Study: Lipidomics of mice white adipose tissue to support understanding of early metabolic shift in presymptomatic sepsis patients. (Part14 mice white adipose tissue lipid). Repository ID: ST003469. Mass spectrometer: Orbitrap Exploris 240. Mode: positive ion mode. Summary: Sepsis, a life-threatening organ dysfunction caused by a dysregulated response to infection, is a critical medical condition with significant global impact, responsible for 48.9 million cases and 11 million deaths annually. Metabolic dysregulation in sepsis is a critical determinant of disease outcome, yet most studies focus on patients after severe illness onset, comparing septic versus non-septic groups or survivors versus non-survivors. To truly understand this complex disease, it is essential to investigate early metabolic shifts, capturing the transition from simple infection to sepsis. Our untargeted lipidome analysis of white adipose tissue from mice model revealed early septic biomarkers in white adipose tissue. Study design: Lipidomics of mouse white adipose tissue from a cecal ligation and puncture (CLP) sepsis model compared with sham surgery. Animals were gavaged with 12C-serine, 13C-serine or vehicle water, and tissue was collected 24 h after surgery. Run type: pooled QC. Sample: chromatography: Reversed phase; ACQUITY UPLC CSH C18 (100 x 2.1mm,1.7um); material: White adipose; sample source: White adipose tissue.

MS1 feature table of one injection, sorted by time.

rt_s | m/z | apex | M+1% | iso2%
335 | 754.538 | 2.7e6 | - | -
335 | 517.903 | 2.2e6 | 67 | -
335 | 1029.227 | 1.8e6 | 69 | 56
335 | 1028.226 | 1.4e6 | - | -
335 | 789.197 | 1.0e6 | - | -
335 | 804.227 | 7.9e6 | 72 | 57
335 | 745.154 | 6.4e6 | - | -
335 | 783.110 | 6.0e6 | 73 | 66
335 | 746.154 | 5.1e6 | - | -
335 | 741.195 | 4.9e6 | 70 | 55
335 | 747.152 | 4.1e6 | 50 | 24
335 | 876.560 | 3.4e6 | 53 | 18
335 | 727.143 | 1.7e6 | 67 | 60
335 | 859.533 | 8.4e5 | 60 | 18
335 | 781.187 | 8.2e5 | 58 | 61
336 | 767.135 | 6.6e6 | 76 | 62
337 | 788.196 | 2.0e6 | - | -
337 | 755.542 | 1.3e6 | 29 | 13
337 | 896.166 | 9.7e5 | 89 | 82
337 | 224.128 | 1.0e6 | - | -
340 | 788.269 | 6.2e6 | 70 | 57
340 | 926.251 | 3.9e6 | 82 | 74
340 | 670.505 | 6.8e5 | 44 | -
341 | 694.481 | 4.4e6 | 43 | 13
341 | 759.204 | 1.0e6 | 77 | 61
341 | 730.538 | 8.5e6 | 44 | 11
341 | 505.087 | 6.5e5 | 47 | 33
342 | 939.212 | 7.8e5 | - | -
342 | 640.232 | 7.4e5 | 66 | -
342 | 954.243 | 5.9e6 | 84 | 70
342 | 877.160 | 4.2e6 | 74 | 62
342 | 917.151 | 2.8e6 | 92 | 88
342 | 672.165 | 1.7e6 | 59 | 41
342 | 1000.267 | 1.5e6 | 98 | 92
343 | 933.127 | 3.3e6 | 80 | 86
343 | 938.213 | 6.2e5 | - | -
344 | 830.569 | 4.0e6 | - | -
345 | 698.499 | 2.0e6 | 53 | -
345 | 726.533 | 8.4e5 | - | -
346 | 902.575 | 3.0e6 | 46 | 18
346 | 754.562 | 2.4e6 | 58 | -
347 | 202.078 | 6.5e6 | 11 | -
347 | 822.147 | 2.1e6 | 80 | 74
347 | 834.293 | 1.9e6 | - | -
347 | 728.231 | 1.9e6 | - | -
347 | 729.231 | 1.7e6 | 44 | -
347 | 742.538 | 8.3e5 | 41 | -
347 | 225.043 | 7.9e5 | - | -
347 | 885.549 | 7.9e5 | - | -
347 | 818.240 | 7.1e5 | 81 | -
347 | 878.204 | 6.8e5 | - | -
348 | 554.442 | 2.1e6 | 42 | 14
348 | 763.547 | 2.0e6 | 33 | -
348 | 299.062 | 1.7e6 | 22 | -
348 | 986.216 | 9.5e5 | 74 | 65
348 | 780.553 | 8.6e6 | 43 | 14
348 | 864.231 | 7.2e6 | 69 | 58
348 | 801.161 | 4.3e6 | 75 | 61
348 | 669.156 | 3.0e6 | 60 | 58
348 | 878.251 | 1.8e6 | 66 | 63
348 | 203.086 | 1.4e6 | - | -
348 | 841.153 | 1.0e6 | 65 | 67
348 | 582.473 | 8.6e5 | - | -
348 | 268.978 | 7.5e5 | - | -
348 | 712.198 | 6.9e5 | 52 | -
349 | 831.573 | 2.3e6 | 32 | -
349 | 857.129 | 1.6e6 | 82 | 80
349 | 707.112 | 7.3e5 | - | -
350 | 762.543 | 4.0e6 | - | -
350 | 910.219 | 2.2e6 | 79 | -
351 | 939.210 | 1.8e6 | - | -
351 | 701.197 | 7.6e5 | - | -
351 | 708.555 | 7.3e5 | 52 | -
351 | 926.205 | 6.9e5 | 88 | -
352 | 938.211 | 1.4e6 | - | -
352 | 700.197 | 7.1e5 | - | -
352 | 954.244 | 7.0e6 | 89 | 86
352 | 877.160 | 2.9e6 | 76 | 74
352 | 917.150 | 2.6e6 | 92 | 106
352 | 850.252 | 1.4e6 | 80 | 59
353 | 933.127 | 4.2e6 | 79 | 74
354 | 788.269 | 3.4e6 | 73 | 54
354 | 649.143 | 1.3e6 | - | -
354 | 682.483 | 1.1e6 | 36 | -
354 | 429.089 | 9.4e5 | 36 | 28
355 | 668.263 | 1.9e6 | - | -
355 | 627.148 | 1.6e6 | - | -
355 | 689.561 | 1.6e6 | 45 | -
355 | 519.139 | 1.5e6 | 55 | 31
355 | 669.263 | 1.4e6 | - | -
355 | 627.270 | 1.4e6 | 52 | -
355 | 628.145 | 1.2e6 | - | -
355 | 640.232 | 9.9e5 | - | -
355 | 225.043 | 8.9e5 | - | -
355 | 517.901 | 8.1e5 | 73 | -
355 | 653.230 | 7.8e5 | - | -
355 | 641.232 | 6.7e5 | - | -
355 | 642.229 | 6.7e5 | - | -
356 | 445.120 | 6.7e6 | 39 | 24
356 | 355.070 | 3.9e6 | 31 | 20
356 | 804.265 | 2.7e6 | 80 | 73
356 | 627.162 | 1.2e6 | - | -
356 | 819.282 | 1.1e6 | - | -
356 | 832.294 | 3.0e6 | 68 | 59
356 | 741.195 | 2.4e6 | 63 | -
356 | 647.144 | 2.2e6 | 60 | -
356 | 820.280 | 1.0e6 | 38 | -
356 | 798.165 | 7.7e5 | 63 | 36
356 | 797.163 | 7.5e5 | - | -
356 | 744.196 | 6.4e5 | 42 | -
358 | 570.545 | 1.2e6 | 44 | -
359 | 519.438 | 4.3e6 | 39 | -
359 | 479.446 | 3.7e6 | 42 | 7
359 | 792.553 | 1.1e6 | 61 | 23
359 | 542.515 | 8.7e5 | 40 | -
359 | 556.531 | 6.4e5 | 31 | -
359 | 514.482 | 6.7e5 | 28 | -
360 | 926.251 | 2.0e6 | 86 | 81
360 | 670.508 | 1.0e6 | 53 | -
360 | 726.567 | 6.5e5 | 51 | -
361 | 804.226 | 4.0e6 | 78 | 57
361 | 745.154 | 3.8e6 | - | -
361 | 783.110 | 3.8e6 | 71 | 67
361 | 746.154 | 3.0e6 | - | -
361 | 747.152 | 2.6e6 | 50 | 22
361 | 767.135 | 2.0e6 | 63 | 62
361 | 662.513 | 8.8e5 | 43 | -
361 | 818.242 | 3.6e6 | 78 | 59
361 | 673.241 | 1.9e6 | 41 | 14
362 | 577.127 | 2.6e6 | 54 | 31
362 | 698.274 | 1.6e6 | 62 | 42
362 | 896.166 | 6.2e5 | - | -
363 | 1002.267 | 1.1e6 | 70 | -
363 | 1001.196 | 9.1e5 | 93 | 52
363 | 972.164 | 3.5e6 | 94 | 85
363 | 1001.269 | 1.1e6 | - | -
363 | 1000.195 | 8.4e5 | - | -
364 | 1029.228 | 1.7e6 | 86 | 57
364 | 1028.226 | 1.6e6 | - | -
365 | 764.557 | 1.3e6 | - | -
366 | 730.245 | 1.7e6 | - | -
366 | 725.142 | 1.5e6 | - | -
366 | 746.261 | 1.2e6 | 47 | -
367 | 723.143 | 3.3e6 | - | -
367 | 744.260 | 2.8e6 | - | -
367 | 669.155 | 1.7e6 | 50 | -
367 | 563.074 | 1.6e6 | - | -
367 | 598.135 | 3.1e6 | - | -
367 | 579.105 | 1.7e6 | 61 | -
369 | 781.558 | 3.5e6 | - | -
370 | 877.261 | 7.5e6 | - | -
370 | 213.066 | 3.9e6 | - | -
370 | 836.228 | 3.7e6 | - | -
370 | 731.543 | 2.8e6 | - | -
370 | 876.263 | 2.3e6 | - | -
370 | 688.527 | 2.1e6 | - | -
370 | 520.140 | 1.7e6 | - | -
370 | 891.276 | 7.1e6 | - | -
370 | 415.037 | 3.3e6 | - | -
370 | 213.309 | 1.9e6 | - | -
371 | 212.566 | 6.4e6 | - | -
371 | 853.335 | 6.2e6 | - | -
371 | 308.026 | 4.7e6 | - | -
371 | 297.082 | 4.5e6 | - | -
371 | 212.559 | 3.6e6 | - | -
371 | 853.387 | 3.5e6 | - | -
371 | 341.018 | 3.2e6 | - | -
371 | 212.809 | 2.9e6 | - | -
371 | 248.059 | 2.1e6 | - | -
371 | 212.688 | 1.6e6 | - | -
372 | 225.043 | 8.0e6 | - | -
372 | 730.538 | 6.4e6 | - | -
372 | 223.064 | 6.2e6 | - | -
372 | 212.816 | 4.9e6 | - | -
372 | 503.108 | 4.1e6 | - | -
372 | 864.266 | 3.8e6 | - | -
372 | 902.263 | 3.1e6 | - | -
372 | 269.978 | 2.8e6 | - | -
373 | 227.022 | 3.9e6 | - | -
373 | 281.051 | 3.9e6 | - | -
373 | 227.449 | 3.0e6 | - | -
373 | 213.315 | 2.8e6 | - | -
373 | 837.234 | 2.2e6 | - | -
373 | 283.030 | 2.1e6 | - | -
373 | 743.543 | 2.1e6 | - | -
373 | 835.230 | 4.0e6 | - | -
373 | 865.268 | 3.5e6 | 74 | -
373 | 463.130 | 3.5e6 | - | -
374 | 901.261 | 3.6e6 | - | -
374 | 389.112 | 3.1e6 | - | -
374 | 719.572 | 2.8e6 | 53 | -
375 | 896.299 | 4.5e6 | - | -
375 | 742.537 | 4.0e6 | - | -
377 | 738.543 | 4.8e6 | 65 | -
377 | 688.527 | 1.2e6 | - | -
378 | 720.496 | 8.1e6 | 38 | -
378 | 519.139 | 5.2e6 | - | -
378 | 609.188 | 3.3e6 | - | -
378 | 582.473 | 2.7e6 | - | -
378 | 762.180 | 1.2e6 | - | -
378 | 504.107 | 1.0e6 | - | -
378 | 520.140 | 3.3e6 | 54 | -
378 | 654.247 | 1.6e6 | - | -
379 | 718.538 | 4.7e6 | - | -
379 | 610.190 | 2.3e6 | 55 | -
379 | 568.457 | 1.8e6 | 36 | -
380 | 707.169 | 3.3e6 | 71 | 59
380 | 655.195 | 1.7e6 | - | -
380 | 669.156 | 1.1e6 | - | -
380 | 763.183 | 9.5e5 | - | -
380 | 764.179 | 8.1e5 | - | -
380 | 723.143 | 6.3e6 | 74 | 67
380 | 728.231 | 3.3e6 | 67 | -
380 | 769.140 | 1.8e6 | 47 | -
380 | 637.184 | 9.6e5 | - | -
380 | 638.184 | 7.5e5 | - | -
381 | 563.074 | 6.7e6 | 52 | 40
381 | 758.276 | 2.5e6 | 73 | 61
381 | 475.004 | 2.0e6 | - | -
381 | 727.234 | 1.8e6 | - | -
381 | 582.104 | 1.5e6 | 29 | -
381 | 656.195 | 1.3e6 | 60 | -
381 | 476.003 | 1.2e6 | - | -
381 | 727.141 | 1.0e6 | - | -
381 | 667.178 | 8.5e5 | - | -
381 | 716.230 | 8.1e5 | - | -
382 | 579.106 | 6.6e6 | 50 | 35
382 | 747.260 | 2.2e6 | - | -
382 | 704.293 | 1.0e6 | - | -
382 | 596.222 | 7.2e5 | - | -
382 | 769.279 | 7.1e5 | 78 | -
382 | 820.173 | 8.1e6 | 80 | 44
382 | 801.161 | 3.4e6 | 69 | 66
382 | 877.159 | 1.2e6 | 76 | 68
382 | 1044.278 | 7.9e5 | - | -
383 | 968.260 | 4.9e6 | 75 | 75
383 | 729.122 | 2.7e6 | 69 | 64
383 | 926.254 | 1.0e6 | - | -
383 | 1042.279 | 7.8e5 | - | -
383 | 868.226 | 7.5e5 | - | -
383 | 863.214 | 6.5e5 | - | -
383 | 864.227 | 4.7e6 | - | -
383 | 866.225 | 2.6e6 | - | -
383 | 726.531 | 1.5e6 | - | -
383 | 622.504 | 1.0e6 | 43 | -
383 | 927.250 | 9.7e5 | 73 | -
383 | 748.257 | 8.3e5 | - | -
384 | 628.193 | 2.2e6 | 60 | 44
384 | 940.228 | 2.1e6 | 95 | 89
384 | 842.153 | 1.6e6 | - | -
384 | 843.152 | 1.5e6 | 43 | 20
384 | 790.574 | 1.2e6 | 51 | -
384 | 954.241 | 1.2e6 | 88 | 90
384 | 879.241 | 9.7e5 | - | -
384 | 804.551 | 7.5e5 | 44 | -
384 | 933.127 | 6.4e5 | 78 | 103
385 | 768.553 | 3.1e6 | 58 | -
385 | 841.153 | 1.7e6 | - | -
385 | 857.129 | 1.4e6 | 86 | 85
385 | 681.473 | 1.1e6 | 54 | -
385 | 972.257 | 1.1e6 | 47 | -
385 | 943.226 | 1.1e6 | 57 | -
385 | 450.431 | 6.8e5 | - | -
386 | 986.216 | 4.5e6 | 85 | 83
386 | 730.208 | 2.7e6 | 65 | 46
386 | 554.176 | 1.4e6 | - | -
386 | 852.357 | 7.0e5 | - | -
386 | 741.551 | 6.9e5 | - | -
387 | 648.254 | 1.5e6 | 53 | 37
387 | 508.473 | 1.4e6 | 34 | -
387 | 1043.278 | 8.0e5 | - | -
387 | 714.507 | 1.3e6 | 41 | -
387 | 1014.247 | 9.8e5 | 88 | 59
387 | 526.483 | 9.1e5 | 38 | -
388 | 911.218 | 1.1e6 | - | -
388 | 646.505 | 1.0e6 | 33 | -
388 | 851.335 | 6.6e5 | - | -
389 | 654.247 | 3.1e6 | - | -
389 | 655.248 | 2.4e6 | 60 | 17
389 | 647.145 | 7.7e5 | 61 | 68
389 | 519.139 | 3.6e6 | 41 | 29
389 | 867.226 | 1.4e6 | - | -
389 | 620.465 | 1.0e6 | 40 | -
389 | 653.123 | 6.4e5 | - | -
390 | 522.151 | 1.5e6 | 48 | 40
390 | 788.232 | 1.3e6 | 73 | 57
390 | 743.173 | 1.1e6 | 60 | 69
390 | 878.242 | 9.8e5 | - | -
390 | 802.247 | 6.4e5 | 74 | -
391 | 865.228 | 3.2e6 | - | -
391 | 892.256 | 4.0e6 | - | -
391 | 894.256 | 3.6e6 | 49 | -
391 | 446.121 | 1.1e6 | - | -
391 | 447.118 | 7.8e5 | - | -
392 | 670.240 | 2.7e6 | 59 | -
392 | 842.197 | 1.0e6 | - | -
392 | 429.089 | 9.5e5 | - | -
392 | 1062.214 | 7.3e5 | - | -
393 | 893.258 | 3.7e6 | - | -
393 | 594.158 | 2.1e6 | - | -
393 | 725.142 | 6.4e6 | 54 | -
393 | 740.559 | 3.7e6 | 37 | -
393 | 684.203 | 1.4e6 | - | -
394 | 593.158 | 3.0e6 | - | -
394 | 672.240 | 1.1e6 | 61 | -
394 | 601.133 | 8.3e5 | - | -
394 | 522.488 | 8.1e5 | - | -
394 | 746.219 | 7.0e5 | - | -
394 | 709.168 | 6.8e6 | - | -
394 | 494.457 | 5.5e6 | 37 | -
394 | 475.003 | 4.8e6 | 43 | 36
394 | 703.150 | 3.1e6 | - | -
394 | 704.147 | 2.5e6 | - | -
394 | 672.175 | 2.3e6 | 30 | -
394 | 711.166 | 1.8e6 | 37 | -
394 | 359.029 | 1.4e6 | - | -
394 | 764.523 | 1.1e6 | 66 | -
394 | 477.430 | 9.5e5 | - | -
394 | 239.095 | 7.3e5 | - | -
394 | 221.084 | 6.7e5 | - | -
395 | 655.195 | 5.0e6 | 64 | 41
395 | 832.584 | 2.1e6 | 46 | -
395 | 550.520 | 2.0e6 | 53 | -
395 | 791.121 | 9.4e5 | 68 | -
395 | 400.985 | 6.6e5 | - | -
396 | 758.276 | 6.0e6 | 71 | 51
396 | 203.086 | 2.6e6 | - | -
396 | 769.141 | 2.4e6 | 65 | 64
396 | 418.995 | 8.5e5 | - | -
396 | 612.164 | 2.9e6 | 41 | 36
396 | 710.168 | 2.9e6 | - | -
396 | 716.229 | 2.4e6 | 53 | 67
396 | 727.235 | 2.2e6 | - | -
396 | 523.098 | 1.6e6 | 44 | 40
396 | 710.205 | 7.0e5 | - | -
396 | 227.451 | 6.9e5 | - | -
396 | 1047.184 | 6.6e5 | - | -
396 | 795.573 | 6.3e5 | - | -
397 | 724.143 | 8.1e6 | - | -
397 | 815.217 | 6.9e5 | - | -
398 | 748.259 | 1.7e6 | - | -
399 | 594.473 | 9.9e5 | - | -
400 | 759.592 | 5.2e6 | 44 | 12
400 | 570.548 | 2.4e6 | 40 | -
400 | 762.177 | 7.1e5 | - | -
400 | 636.520 | 6.3e5 | - | -
401 | 742.563 | 1.7e6 | 36 | -
401 | 794.570 | 1.3e6 | - | -
401 | 972.164 | 1.2e6 | 91 | 85
401 | 765.564 | 9.1e5 | - | -
401 | 689.531 | 8.3e5 | - | -
402 | 369.352 | 4.4e6 | 28 | 5
402 | 776.559 | 1.8e6 | 52 | 15
402 | 892.302 | 1.4e6 | 86 | 66
402 | 706.538 | 1.1e6 | 43 | -
402 | 778.532 | 7.9e5 | - | -
402 | 659.491 | 7.0e5 | - | -
403 | 690.543 | 7.7e6 | 48 | 11
403 | 746.512 | 4.9e6 | 54 | 17
403 | 764.560 | 2.0e6 | - | -
403 | 688.527 | 1.6e6 | - | -
403 | 736.585 | 1.0e6 | 47 | -
404 | 766.574 | 4.3e6 | 52 | 11
404 | 987.217 | 2.8e6 | 88 | 52
404 | 986.216 | 2.8e6 | - | -
404 | 1043.277 | 6.4e5 | 85 | 54
405 | 904.590 | 8.6e5 | 48 | -
405 | 722.512 | 7.4e5 | - | -
405 | 1058.330 | 6.9e5 | 61 | -
405 | 371.264 | 6.1e5 | 48 | -
405 | 1000.268 | 5.8e6 | 91 | 85
405 | 628.194 | 2.2e6 | - | -
406 | 1062.215 | 7.2e5 | 105 | 97
406 | 494.457 | 7.1e5 | 35 | -
406 | 877.159 | 6.3e5 | 87 | 88
407 | 750.565 | 1.0e6 | 58 | -
407 | 878.575 | 7.1e5 | 37 | -
407 | 725.557 | 3.0e6 | 43 | 11
407 | 716.558 | 1.8e6 | - | -
408 | 580.192 | 1.3e6 | 51 | 27
408 | 630.193 | 9.7e5 | - | -
408 | 843.152 | 7.0e5 | 54 | -
408 | 875.182 | 6.1e5 | - | -
409 | 864.230 | 5.5e6 | 85 | 63
409 | 801.162 | 2.6e6 | 71 | 74
409 | 892.256 | 2.5e6 | 79 | 67
409 | 893.192 | 1.8e6 | 88 | 74
409 | 857.129 | 9.0e5 | 80 | 62
409 | 842.153 | 8.0e5 | - | -
409 | 520.225 | 3.7e6 | 50 | 33
409 | 878.244 | 1.4e6 | 65 | 71
409 | 841.154 | 9.0e5 | - | -
410 | 640.231 | 8.1e6 | - | -
410 | 641.232 | 5.6e6 | 63 | 25
410 | 594.473 | 1.2e6 | - | -
410 | 928.591 | 1.1e6 | 50 | -
410 | 638.536 | 9.3e5 | 49 | -
411 | 714.543 | 3.0e6 | 48 | -
411 | 629.195 | 1.3e6 | - | -
412 | 942.228 | 5.6e6 | - | -
